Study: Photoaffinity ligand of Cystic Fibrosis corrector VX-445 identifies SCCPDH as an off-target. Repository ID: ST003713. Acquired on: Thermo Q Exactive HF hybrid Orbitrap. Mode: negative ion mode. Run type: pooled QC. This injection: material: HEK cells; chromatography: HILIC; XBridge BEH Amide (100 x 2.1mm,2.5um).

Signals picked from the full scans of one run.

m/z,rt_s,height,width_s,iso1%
177.913,263,4.0e4,18,-
136.862,264,1.0e5,14,-
170.833,264,7.5e4,14,-
288.908,264,5.4e4,10,-
139.870,264,4.6e4,14,-
235.004,264,4.5e4,14,-
177.903,264,4.1e4,7,-
220.845,264,3.9e4,14,-
140.975,264,3.8e4,8,-
377.007,264,3.4e4,5,-
265.851,264,3.2e4,7,-
481.013,264,3.2e4,4,-
342.680,264,1.3e5,11,-
172.957,264,5.9e4,8,-
236.929,264,3.7e4,7,-
286.912,265,6.7e4,10,-
142.972,265,3.5e4,8,-
524.300,265,9.8e4,8,-
154.868,265,7.6e4,13,-
302.710,265,7.2e4,7,-
195.821,265,6.8e4,5,-
150.041,265,6.1e4,13,-
333.800,265,5.6e4,11,-
317.006,265,5.4e4,14,-
174.946,265,5.1e4,10,-
156.865,265,5.0e4,12,-
154.947,265,4.1e4,5,-
172.830,265,4.1e4,16,-
211.874,265,3.8e4,16,-
337.793,265,3.7e4,11,-
299.016,265,3.6e4,16,-
196.876,265,3.5e4,6,-
261.813,266,2.1e5,15,-
340.684,266,1.9e5,10,-
315.833,266,1.3e5,13,-
100.933,266,1.1e5,13,-
338.687,266,1.0e5,9,-
157.862,266,9.1e4,12,-
194.906,266,5.9e4,8,-
334.997,266,5.6e4,14,-
259.822,266,5.4e4,12,-
285.814,266,4.5e4,10,-
299.820,266,4.2e4,10,-
185.006,266,3.7e4,7,-
174.953,266,3.4e4,8,-
165.836,267,1.0e5,15,-
132.946,267,9.8e4,14,-
191.816,267,6.0e4,12,-
306.704,267,5.9e4,9,-
344.678,267,5.7e4,14,-
283.817,267,4.7e4,12,-
220.988,267,4.1e4,10,-
132.899,267,4.1e4,11,-
151.873,267,3.6e4,8,-
128.891,267,3.5e4,9,-
382.684,267,3.5e4,7,-
241.010,267,3.0e4,3,-
304.707,267,8.4e4,9,-
213.880,267,6.7e4,9,-
173.842,267,4.3e4,14,-
232.853,267,3.2e4,8,-
317.830,268,1.0e5,10,-
260.816,268,1.0e5,14,-
135.894,268,7.8e4,13,-
267.010,268,6.6e4,13,-
176.836,268,6.6e4,13,-
199.793,268,5.4e4,5,-
217.850,268,4.2e4,13,-
221.903,269,1.3e5,18,-
166.017,269,1.1e5,12,-
177.844,269,4.5e4,16,-
175.839,269,3.3e4,5,-
118.899,269,3.0e4,4,-
263.889,269,3.4e4,7,-
172.842,270,1.7e5,14,-
174.839,270,1.6e5,15,-
78.959,270,1.0e5,14,-
299.866,270,4.8e4,17,-
261.893,270,4.7e4,10,-
297.869,270,6.0e4,16,-
119.907,270,3.3e4,7,-
70.946,271,1.0e5,17,-
72.943,271,8.9e4,15,-
197.038,271,5.8e4,3,-
153.977,271,3.8e4,3,-
282.067,271,3.6e4,2,-
513.019,271,3.0e4,4,-
116.003,272,1.7e5,5,-
118.000,272,1.2e5,4,-
161.849,272,7.8e4,4,-
96.922,272,7.7e4,9,-
152.883,272,6.3e4,4,-
150.886,272,5.1e4,8,-
278.073,272,3.5e4,2,-
163.846,272,7.0e4,4,-
213.889,272,6.7e4,6,-
199.035,272,6.0e4,4,-
280.070,272,5.3e4,4,-
203.844,272,5.1e4,4,-
283.068,272,3.2e4,5,-
179.840,273,1.8e5,5,-
183.834,273,7.0e4,5,-
129.867,273,4.4e4,3,-
154.928,273,3.4e4,4,-
441.681,273,1.5e5,3,-
443.678,273,1.0e5,3,-
469.713,273,9.0e4,3,-
467.716,273,9.0e4,3,-
195.801,273,6.7e4,6,-
437.687,273,5.6e4,3,-
217.865,273,5.5e4,5,-
445.675,273,4.5e4,2,-
471.709,273,4.4e4,3,-
465.718,273,3.8e4,2,-
439.684,273,1.3e5,3,-
215.868,273,7.2e4,5,-
215.886,273,4.5e4,4,-
94.925,274,1.8e5,2,-
146.923,275,3.2e4,13,-
315.833,276,9.7e4,5,13
102.957,277,4.2e4,5,-
187.861,277,6.6e4,5,-
189.857,277,4.0e4,5,-
134.864,278,1.6e5,7,-
246.015,278,4.4e4,6,-
170.833,278,3.1e4,6,-
267.997,278,3.9e4,5,-
136.862,279,6.7e4,7,-
348.898,279,3.8e4,3,-
350.895,279,3.9e4,3,-
152.002,279,4.8e4,8,-
146.938,279,4.1e4,18,-
287.982,280,3.3e4,5,-
278.026,280,3.3e4,5,-
399.102,280,3.9e4,4,-
256.044,280,3.4e4,6,-
210.038,280,5.4e4,6,-
102.056,281,3.3e4,6,-
182.991,281,3.2e4,5,-
71.014,282,3.2e4,6,-
189.059,282,2.3e5,7,11
282.979,282,3.0e4,5,-
128.035,282,1.9e5,7,-
144.066,282,9.8e4,6,9
170.045,282,6.3e4,7,-
342.076,285,3.2e4,11,-
271.062,285,1.4e5,9,14
597.306,286,6.5e4,6,32
142.050,286,4.2e4,4,-
336.993,287,3.3e4,25,-
432.173,287,3.9e4,8,29
194.988,287,3.2e4,24,-
317.007,287,5.3e4,22,-
264.060,287,4.6e4,10,-
333.000,287,3.4e4,36,-
207.104,287,1.4e5,9,-
383.015,287,3.4e4,19,-
393.035,288,4.2e4,8,-
437.024,288,3.8e4,20,-
152.996,288,4.4e4,19,-
319.002,288,4.2e4,38,-
92.996,288,1.1e5,24,-
259.001,288,7.0e4,23,-
209.004,288,5.3e4,15,-
368.999,288,3.7e4,42,-
172.114,288,3.5e4,4,-
447.028,288,3.3e4,14,-
417.000,289,3.0e4,30,-
435.192,289,9.3e4,9,-
571.290,289,7.2e4,5,28
409.217,289,5.9e4,5,25
413.211,289,5.9e4,7,-
116.050,289,6.9e4,9,-
116.928,290,2.0e5,12,-
146.045,290,8.7e4,6,-
351.007,290,7.0e4,11,20
301.012,290,3.4e4,21,-
359.056,290,2.0e5,8,21
181.991,290,6.1e4,7,-
271.070,290,4.2e4,10,-
387.027,290,3.8e4,18,-
433.012,290,3.8e4,37,-
337.029,290,3.5e4,17,-
226.995,290,4.5e4,41,-
289.012,290,3.1e4,39,-
144.991,290,6.0e4,14,-
267.010,290,5.2e4,19,-
299.016,290,3.9e4,22,-
174.125,290,3.7e4,7,-
258.110,290,3.0e4,4,-
129.019,291,8.4e4,10,-
333.018,291,3.9e4,16,-
331.022,291,3.9e4,20,-
187.941,291,1.2e5,13,-
307.003,291,3.7e4,45,-
415.021,291,3.0e4,18,-
274.089,291,1.8e5,11,-
232.059,291,6.5e4,12,-
147.044,291,6.0e4,9,-
358.995,291,3.6e4,41,-
